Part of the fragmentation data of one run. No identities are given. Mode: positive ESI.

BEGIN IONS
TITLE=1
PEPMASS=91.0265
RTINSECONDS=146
79.016 249
80.421 124
88.022 999
89.025 262
END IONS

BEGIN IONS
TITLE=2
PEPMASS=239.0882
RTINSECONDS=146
82.074 954
111.040 775
144.094 313
154.978 701
165.073 865
195.120 731
205.969 626
208.140 999
217.146 790
221.110 671
223.198 850
226.932 149
END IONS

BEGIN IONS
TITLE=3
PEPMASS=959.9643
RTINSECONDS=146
125.029 386
129.051 266
362.989 271
411.089 244
451.980 337
463.549 402
477.202 310
495.217 299
523.001 271
565.950 228
591.036 244
593.353 315
704.021 299
755.010 271
762.308 261
764.368 282
773.894 299
828.992 261
861.722 255
957.970 233
958.028 244
959.973 999
END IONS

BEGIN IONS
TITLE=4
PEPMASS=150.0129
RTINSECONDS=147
93.063 456
119.080 517
128.019 508
131.011 473
131.075 543
132.000 491
140.042 535
150.010 999
END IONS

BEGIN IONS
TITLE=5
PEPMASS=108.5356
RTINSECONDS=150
87.003 999
88.018 724
97.991 549
98.009 999
98.029 375
99.003 662
99.061 150
100.114 312
107.024 912
END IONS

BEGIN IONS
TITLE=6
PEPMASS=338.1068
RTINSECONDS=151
103.967 242
159.972 258
245.062 383
271.084 336
271.981 226
285.052 523
292.106 422
294.950 297
298.927 351
317.066 414
319.218 351
319.815 133
321.200 383
336.144 367
336.243 273
338.107 999
END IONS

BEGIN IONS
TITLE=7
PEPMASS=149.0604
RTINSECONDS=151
84.959 970
105.034 984
106.039 720
122.022 441
131.975 999
145.055 206
END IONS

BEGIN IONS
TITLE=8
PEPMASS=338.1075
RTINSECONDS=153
85.098 566
173.999 577
209.061 410
247.086 533
252.860 555
257.037 300
262.049 599
271.101 577
273.140 477
274.894 699
300.155 644
301.914 721
307.693 810
319.293 377
331.206 621
333.253 500
335.132 566
338.107 999
END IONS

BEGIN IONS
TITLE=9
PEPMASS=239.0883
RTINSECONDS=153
83.079 239
95.077 633
97.047 183
100.122 999
177.012 506
177.041 535
179.062 647
187.009 830
199.030 464
199.066 647
220.020 689
223.864 689
END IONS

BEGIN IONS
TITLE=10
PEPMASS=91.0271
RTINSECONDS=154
79.017 957
79.509 63
80.135 239
80.440 289
88.024 999
88.523 506
END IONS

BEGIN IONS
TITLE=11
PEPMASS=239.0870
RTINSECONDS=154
81.067 642
95.085 428
97.104 571
105.032 446
134.083 375
135.083 535
164.081 562
166.912 54
208.079 660
217.873 125
218.090 419
221.151 490
230.799 241
239.089 999
END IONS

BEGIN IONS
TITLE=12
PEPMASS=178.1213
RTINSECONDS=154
109.977 203
128.947 90
129.060 365
132.003 191
135.944 90
147.049 287
150.010 263
155.979 353
159.045 383
159.077 281
178.119 999
END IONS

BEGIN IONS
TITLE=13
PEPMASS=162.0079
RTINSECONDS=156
139.981 423
140.000 704
140.028 538
143.997 999
162.010 551
END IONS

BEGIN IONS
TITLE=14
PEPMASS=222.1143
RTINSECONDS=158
93.078 671
127.147 643
136.053 999
141.954 630
156.974 588
162.007 643
165.198 780
182.978 835
184.093 643
194.984 794
198.083 205
202.087 794
END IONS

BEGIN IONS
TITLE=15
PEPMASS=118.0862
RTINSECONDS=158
96.008 193
118.085 999
END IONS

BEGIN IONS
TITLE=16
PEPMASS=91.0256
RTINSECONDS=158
78.290 95
79.018 410
79.075 60
79.516 148
82.635 236
88.025 999
88.199 106
END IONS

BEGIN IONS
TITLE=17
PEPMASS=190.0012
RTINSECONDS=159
81.071 526
83.082 375
115.966 375
139.981 482
147.971 312
148.974 490
149.968 562
150.009 339
152.950 437
166.855 392
166.987 669
167.975 999
170.953 490
173.015 544
END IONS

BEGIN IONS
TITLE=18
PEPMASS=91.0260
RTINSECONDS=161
79.018 503
79.216 116
79.519 643
82.628 465
88.022 999
END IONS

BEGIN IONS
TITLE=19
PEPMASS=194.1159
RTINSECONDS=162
136.067 378
151.141 504
151.981 450
174.992 378
194.117 999
END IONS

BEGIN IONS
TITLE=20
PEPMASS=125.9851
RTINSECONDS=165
84.020 503
84.960 999
85.007 163
85.948 104
END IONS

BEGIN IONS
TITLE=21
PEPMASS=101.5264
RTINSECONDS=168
79.018 352
82.020 278
84.961 238
88.023 999
97.010 318
97.029 449
END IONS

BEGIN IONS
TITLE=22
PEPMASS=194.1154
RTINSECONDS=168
131.950 285
133.922 247
135.040 274
141.985 307
151.932 340
151.990 274
165.022 401
169.935 55
170.953 247
171.973 241
175.987 181
180.115 307
194.112 999
END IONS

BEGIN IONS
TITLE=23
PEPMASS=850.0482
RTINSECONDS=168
165.091 429
234.962 359
245.931 375
266.924 343
314.660 523
323.098 445
428.985 312
469.960 414
515.951 343
555.228 421
566.939 304
623.124 343
675.986 531
676.958 336
707.797 460
727.082 484
785.779 359
793.331 421
808.008 999
808.973 336
809.092 398
850.054 734
END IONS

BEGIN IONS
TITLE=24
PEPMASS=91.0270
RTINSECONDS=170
79.020 588
88.023 999
END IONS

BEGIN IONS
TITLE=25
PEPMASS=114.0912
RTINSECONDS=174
76.013 413
94.051 577
114.093 999
END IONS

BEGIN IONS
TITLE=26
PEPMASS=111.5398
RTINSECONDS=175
77.895 318
79.018 252
88.023 999
89.030 60
97.037 351
97.995 55
100.033 313
109.034 247
109.059 60
END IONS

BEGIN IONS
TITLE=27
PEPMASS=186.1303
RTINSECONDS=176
82.928 368
99.967 383
110.975 368
125.985 518
139.993 323
141.084 368
143.999 285
144.993 323
145.105 376
145.122 466
146.953 353
150.095 360
160.972 330
162.006 999
163.008 428
163.112 466
164.910 443
169.116 255
170.117 646
180.013 706
181.952 158
END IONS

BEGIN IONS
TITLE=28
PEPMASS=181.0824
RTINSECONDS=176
90.950 687
97.970 641
115.979 284
124.037 403
139.967 697
141.953 999
142.009 605
143.999 412
157.992 550
159.975 825
160.977 449
164.101 321
170.055 55
170.826 92
176.996 302
179.001 559
END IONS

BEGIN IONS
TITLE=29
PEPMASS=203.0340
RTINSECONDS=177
84.959 421
113.024 579
143.994 999
162.005 482
162.025 456
177.979 342
180.019 386
181.015 447
187.096 517
187.145 473
189.133 263
196.765 53
END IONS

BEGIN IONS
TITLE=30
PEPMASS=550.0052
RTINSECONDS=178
150.990 344
230.108 500
247.944 351
319.922 358
337.944 364
369.961 398
384.890 358
395.472 547
432.885 378
451.498 419
459.555 412
470.964 310
487.168 378
502.066 351
518.998 398
519.511 682
526.987 999
528.021 446
532.016 601
532.518 432
538.503 472
540.516 554
END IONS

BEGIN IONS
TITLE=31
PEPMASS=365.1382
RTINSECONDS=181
90.978 393
212.997 300
235.935 306
240.032 187
275.953 162
276.971 181
282.922 275
284.103 418
299.055 337
299.175 319
302.070 325
308.897 81
319.059 256
323.002 181
330.209 287
330.921 144
331.228 300
347.327 206
365.135 999
END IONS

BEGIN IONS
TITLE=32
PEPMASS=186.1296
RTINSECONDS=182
81.031 287
84.961 475
100.993 360
111.118 459
117.974 279
125.065 213
125.989 311
127.094 532
143.994 622
145.105 426
149.001 450
151.110 344
161.977 360
162.007 262
163.114 999
164.104 360
167.033 229
169.012 442
180.008 442
181.123 369
181.950 475
182.130 303
END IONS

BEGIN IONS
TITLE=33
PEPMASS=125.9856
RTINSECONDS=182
84.963 999
102.968 421
103.025 571
103.100 401
END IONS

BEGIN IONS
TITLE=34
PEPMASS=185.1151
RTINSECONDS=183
84.967 145
98.927 198
99.064 222
105.931 165
125.060 173
125.987 167
127.091 151
127.112 154
128.954 140
139.092 143
143.958 129
143.992 140
162.004 165
163.111 266
163.946 140
164.122 154
166.043 187
167.082 178
180.018 302
180.054 148
182.957 156
185.113 999
END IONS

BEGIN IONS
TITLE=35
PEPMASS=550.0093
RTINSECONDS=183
115.960 535
133.968 409
168.142 724
184.960 385
229.913 559
246.047 456
361.065 401
371.339 456
427.033 417
433.941 425
497.472 393
512.308 417
519.007 826
519.526 393
526.500 480
526.981 433
531.025 488
531.494 999
531.996 425
539.016 456
539.506 417
541.007 409
END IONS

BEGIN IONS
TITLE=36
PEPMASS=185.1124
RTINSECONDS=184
84.957 454
92.902 264
97.966 396
114.092 388
125.058 140
127.092 487
141.952 388
142.953 322
143.994 520
144.955 429
145.098 421
149.057 396
154.894 363
162.009 231
163.017 421
163.118 999
166.135 454
169.112 339
180.017 751
181.128 925
185.113 974
END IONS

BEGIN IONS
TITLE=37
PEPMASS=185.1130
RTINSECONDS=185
79.022 429
97.969 251
111.076 155
123.085 168
127.100 240
127.978 168
133.051 240
141.959 216
143.963 165
143.995 536
146.043 213
146.965 172
155.141 196
162.008 199
163.118 405
163.936 168
172.999 288
178.999 233
180.016 172
180.033 251
181.124 168
185.114 999
END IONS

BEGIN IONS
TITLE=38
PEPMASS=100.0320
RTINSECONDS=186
79.018 467
88.023 999
97.028 550
98.029 596
END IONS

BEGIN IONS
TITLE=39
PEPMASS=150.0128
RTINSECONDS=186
122.011 255
130.003 469
131.948 379
131.978 358
137.055 482
146.024 365
146.074 83
150.012 999
END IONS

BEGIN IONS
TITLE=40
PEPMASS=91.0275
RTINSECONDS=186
88.024 999
END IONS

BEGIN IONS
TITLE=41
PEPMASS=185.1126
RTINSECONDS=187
84.959 363
97.043 280
97.970 412
97.991 293
98.970 440
99.059 259
125.065 433
127.094 245
128.037 461
134.007 412
144.002 447
145.099 265
151.075 265
158.938 300
160.977 356
162.002 259
163.117 782
171.976 356
174.057 440
179.973 335
181.119 747
185.114 999
END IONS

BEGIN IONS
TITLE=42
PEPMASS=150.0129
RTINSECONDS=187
82.092 218
117.039 564
132.002 999
139.042 612
140.992 403
146.029 258
147.047 298
150.011 596
END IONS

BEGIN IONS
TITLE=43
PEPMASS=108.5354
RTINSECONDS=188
98.512 999
END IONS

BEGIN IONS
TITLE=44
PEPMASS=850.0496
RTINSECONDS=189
181.082 368
189.040 464
189.191 657
228.916 359
242.954 368
254.957 377
295.180 342
297.939 377
319.948 368
347.001 561
364.772 386
378.181 386
431.956 350
556.903 350
618.742 464
675.997 394
694.015 350
696.983 342
716.951 482
752.430 342
808.009 999
808.998 412
END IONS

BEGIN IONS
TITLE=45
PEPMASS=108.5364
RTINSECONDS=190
87.005 999
88.019 461
88.897 592
90.948 284
97.026 430
98.009 484
99.057 131
END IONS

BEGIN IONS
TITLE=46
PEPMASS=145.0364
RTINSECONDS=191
84.959 999
97.993 458
102.975 458
122.016 834
125.993 431
128.019 550
129.999 293
145.033 825
END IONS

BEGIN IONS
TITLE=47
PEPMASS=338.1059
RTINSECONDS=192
103.074 745
172.921 457
201.046 508
206.923 796
223.166 745
245.035 542
263.154 220
267.948 406
279.126 745
281.059 186
297.054 745
313.206 999
316.055 593
332.209 626
334.670 491
338.104 982
END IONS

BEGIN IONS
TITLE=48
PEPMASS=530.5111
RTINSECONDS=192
177.028 324
199.072 407
225.094 344
245.891 386
248.909 303
267.057 324
272.835 379
303.883 317
359.242 324
380.981 489
392.864 386
404.494 496
404.982 606
431.914 324
454.902 427
471.440 455
485.314 386
487.173 420
510.000 379
510.512 434
518.996 999
520.495 407
END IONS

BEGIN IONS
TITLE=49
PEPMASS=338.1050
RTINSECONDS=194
83.086 453
87.044 746
112.858 813
135.005 520
140.997 759
176.983 999
177.025 613
225.127 453
231.217 839
232.961 706
240.920 679
243.044 440
247.090 613
259.094 732
260.038 839
273.111 613
279.070 560
279.967 493
295.965 453
316.893 546
321.254 573
338.106 986
END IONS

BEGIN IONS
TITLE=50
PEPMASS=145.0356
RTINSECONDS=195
84.958 544
93.042 463
97.028 390
100.977 219
104.010 999
122.018 398
127.078 528
145.036 772
END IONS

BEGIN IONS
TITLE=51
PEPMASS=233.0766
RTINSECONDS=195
115.998 301
125.031 841
137.092 793
163.992 666
171.096 999
172.958 809
177.182 143
204.110 968
204.926 984
211.003 856
211.833 492
211.894 365
212.033 381
END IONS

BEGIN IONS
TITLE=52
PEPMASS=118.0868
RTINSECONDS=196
107.517 267
118.085 999
END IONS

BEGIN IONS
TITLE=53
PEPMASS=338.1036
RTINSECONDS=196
107.028 557
123.987 368
151.097 410
161.014 600
178.133 547
216.967 452
223.000 431
232.885 368
238.854 410
239.253 484
240.963 705
252.990 473
275.152 452
293.174 799
299.007 421
313.227 515
315.939 305
316.883 547
319.283 999
321.261 526
336.192 684
338.105 947
END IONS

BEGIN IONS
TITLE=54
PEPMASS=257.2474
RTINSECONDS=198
117.093 503
123.114 488
135.963 582
171.023 260
203.134 79
214.917 409
233.064 260
237.090 346
257.249 999
END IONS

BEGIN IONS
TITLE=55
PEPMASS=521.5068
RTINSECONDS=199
183.096 330
190.124 438
235.093 438
261.101 607
296.017 507
303.111 330
322.891 369
322.916 461
337.089 330
399.829 369
415.267 415
439.878 392
458.193 476
479.202 577
485.362 430
491.561 522
498.491 999
498.656 400
507.495 907
507.977 522
509.997 377
519.016 392
END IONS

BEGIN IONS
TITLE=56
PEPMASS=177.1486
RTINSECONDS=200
95.083 810
97.991 912
116.000 652
116.929 999
116.977 637
132.007 724
134.977 912
150.014 536
150.031 912
153.982 738
156.151 536
158.000 970
158.955 521
161.088 767
172.957 608
END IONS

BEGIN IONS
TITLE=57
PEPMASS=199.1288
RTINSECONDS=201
84.961 213
95.081 53
115.981 94
116.135 143
119.084 192
123.889 246
130.914 164
137.073 164
140.019 229
151.068 229
157.969 164
165.091 176
174.974 237
176.975 213
181.127 279
181.986 237
182.132 192
183.129 237
199.129 999
END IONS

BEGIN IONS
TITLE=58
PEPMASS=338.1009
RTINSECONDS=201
89.060 635
160.030 635
174.950 504
187.023 691
196.105 523
225.062 598
229.118 457
235.965 495
257.885 532
272.937 514
273.081 411
277.104 280
281.262 645
293.082 420
295.111 495
297.112 607
298.134 252
298.165 420
305.104 523
315.381 579
319.288 476
338.099 999
END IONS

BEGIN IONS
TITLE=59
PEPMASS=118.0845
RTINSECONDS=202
96.515 280
100.076 213
112.240 213
118.085 999
END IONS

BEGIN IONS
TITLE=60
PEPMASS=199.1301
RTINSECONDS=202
115.981 98
117.957 106
120.990 66
139.941 94
153.029 89
159.962 115
159.987 140
162.927 77
171.075 121
174.997 102
176.970 102
177.955 89
181.976 75
183.148 122
184.117 113
185.003 55
197.010 74
199.128 999
END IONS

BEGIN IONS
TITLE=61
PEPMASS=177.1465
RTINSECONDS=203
74.931 356
91.052 423
97.989 254
101.095 999
106.993 559
116.002 457
136.072 406
136.931 610
144.032 135
146.017 195
150.014 737
158.007 322
158.059 102
161.055 440
END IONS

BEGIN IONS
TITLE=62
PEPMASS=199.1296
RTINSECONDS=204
113.094 34
114.898 34
115.975 46
126.033 56
127.011 62
133.965 50
145.038 49
151.983 52
158.002 35
159.821 30
161.095 38
166.104 68
170.068 58
181.007 33
186.065 34
187.997 36
196.202 29
199.129 999
END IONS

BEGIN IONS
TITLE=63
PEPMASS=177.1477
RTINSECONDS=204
91.056 342
97.991 300
101.094 999
114.969 377
115.996 321
117.088 265
119.078 405
136.072 545
159.131 363
END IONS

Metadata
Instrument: maXis
Run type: blank
Method: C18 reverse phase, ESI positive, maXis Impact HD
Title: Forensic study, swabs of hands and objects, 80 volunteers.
